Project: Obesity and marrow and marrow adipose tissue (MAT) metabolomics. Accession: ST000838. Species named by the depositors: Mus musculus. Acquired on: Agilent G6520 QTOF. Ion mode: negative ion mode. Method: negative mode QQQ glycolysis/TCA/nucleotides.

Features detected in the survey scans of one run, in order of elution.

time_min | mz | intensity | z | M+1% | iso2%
9.97 | 818.707 | 1.9e3 | - | - | -
9.97 | 1156.573 | 1.2e3 | - | - | -
9.97 | 890.660 | 1.2e3 | - | - | -
9.97 | 1162.550 | 1.1e3 | - | - | -
9.97 | 789.683 | 1.0e3 | - | - | -
9.99 | 837.675 | 1.1e3 | - | - | -
9.99 | 842.656 | 1.1e3 | - | - | -
10.00 | 556.450 | 1.9e3 | - | - | -
10.00 | 846.639 | 1.6e3 | 1 | 42 | -
10.00 | 1058.575 | 1.1e3 | - | - | -
10.00 | 896.644 | 1.1e3 | - | - | -
10.00 | 280.981 | 1.0e3 | - | - | -
10.00 | 923.640 | 1.0e3 | - | - | -
10.02 | 740.671 | 1.3e3 | - | - | -
10.02 | 595.495 | 1.1e3 | - | - | -
10.04 | 580.812 | 1.2e3 | - | - | -
10.04 | 994.642 | 1.0e3 | - | - | -
10.04 | 215.034 | 1.0e3 | - | - | -
10.05 | 450.983 | 2.2e3 | - | - | -
10.05 | 280.240 | 1.2e3 | - | - | -
10.05 | 174.108 | 1.1e3 | - | - | -
10.08 | 532.822 | 1.1e3 | - | - | -
10.10 | 561.491 | 4.0e3 | 1 | 40 | 28
10.10 | 581.464 | 1.3e3 | - | - | -
10.12 | 579.483 | 2.1e3 | 1 | 39 | -
10.12 | 1102.577 | 1.1e3 | - | - | -
10.12 | 830.678 | 1.0e3 | - | - | -
10.13 | 287.235 | 1.3e3 | - | - | -
10.18 | 280.239 | 1.4e3 | - | - | -
10.18 | 492.903 | 1.3e3 | - | - | -
10.18 | 119.036 | 1.1e3 | - | - | -
10.20 | 560.481 | 4.0e3 | - | - | -
10.23 | 278.228 | 1.4e3 | - | - | -
10.23 | 531.441 | 1.2e3 | - | - | -
10.23 | 399.008 | 1.1e3 | - | - | -
10.23 | 156.961 | 1.0e3 | - | - | -
10.25 | 529.430 | 3.7e3 | - | - | -
10.25 | 370.896 | 1.3e3 | - | - | -
10.25 | 282.255 | 1.0e3 | - | - | -
10.27 | 672.751 | 1.1e3 | - | - | -
10.30 | 571.443 | 2.1e3 | - | - | -
10.30 | 450.892 | 2.0e3 | - | - | -
10.30 | 530.434 | 1.6e3 | - | - | -
10.35 | 295.231 | 1.1e3 | - | - | -
10.35 | 1038.607 | 1.0e3 | - | - | -
10.37 | 515.413 | 2.0e3 | 1 | 47 | -
10.37 | 288.242 | 1.4e3 | - | - | -
10.38 | 364.816 | 2.3e3 | - | - | -
10.38 | 840.670 | 1.2e3 | - | - | -
10.38 | 320.889 | 1.1e3 | - | - | -
10.40 | 287.736 | 1.2e3 | - | - | -
10.40 | 780.677 | 1.2e3 | - | - | -
10.40 | 280.238 | 1.1e3 | - | - | -
10.40 | 220.922 | 1.1e3 | - | - | -
10.40 | 896.642 | 1.1e3 | - | - | -
10.40 | 572.445 | 1.0e3 | - | - | -
10.40 | 808.673 | 1.0e3 | - | - | -
10.42 | 248.897 | 4.2e3 | - | - | -
10.42 | 470.781 | 2.9e3 | - | - | -
10.42 | 402.812 | 2.8e3 | - | - | -
10.42 | 510.777 | 2.7e3 | - | - | -
10.42 | 404.809 | 2.6e3 | - | - | -
10.42 | 362.819 | 2.6e3 | - | - | -
10.42 | 472.779 | 1.4e3 | - | - | -
10.42 | 578.736 | 1.1e3 | - | - | -
10.42 | 1134.612 | 1.0e3 | - | - | -
10.42 | 1156.541 | 1.0e3 | - | - | -
10.42 | 893.657 | 9.9e2 | - | - | -
10.43 | 306.856 | 3.8e3 | - | - | -
10.43 | 346.850 | 3.7e3 | - | - | -
10.43 | 468.784 | 3.2e3 | - | - | -
10.43 | 576.747 | 3.0e3 | - | - | -
10.43 | 286.225 | 2.3e3 | - | - | -
10.43 | 614.751 | 2.3e3 | - | - | -
10.43 | 528.742 | 2.2e3 | - | - | -
10.43 | 370.894 | 1.4e3 | - | - | -
10.43 | 570.732 | 1.1e3 | - | - | -
10.43 | 924.663 | 1.0e3 | - | - | -
10.43 | 1050.599 | 1.0e3 | - | - | -
10.45 | 604.794 | 4.6e3 | - | - | -
10.45 | 287.232 | 2.9e3 | - | - | -
10.45 | 604.321 | 2.4e3 | 1 | 24 | -
10.45 | 616.743 | 2.1e3 | - | - | -
10.45 | 568.736 | 1.6e3 | - | - | -
10.45 | 522.871 | 1.4e3 | - | - | -
10.45 | 674.700 | 1.2e3 | - | - | -
10.45 | 832.676 | 1.2e3 | - | - | -
10.45 | 512.776 | 1.1e3 | - | - | -
10.45 | 241.219 | 1.0e3 | - | - | -
10.47 | 617.480 | 2.4e3 | 1 | 41 | -
10.47 | 551.470 | 2.1e3 | 1 | 45 | -
10.47 | 818.712 | 1.5e3 | - | - | -
10.47 | 775.956 | 1.2e3 | 2 | 87 | -
10.47 | 830.672 | 1.0e3 | - | - | -
10.48 | 531.445 | 2.5e3 | - | - | -
10.48 | 589.453 | 2.3e3 | 1 | 39 | -
10.48 | 533.460 | 1.7e3 | - | - | -
10.48 | 782.695 | 1.1e3 | 1 | 53 | -
10.48 | 779.700 | 1.0e3 | - | - | -
10.50 | 240.884 | 3.8e3 | - | - | -
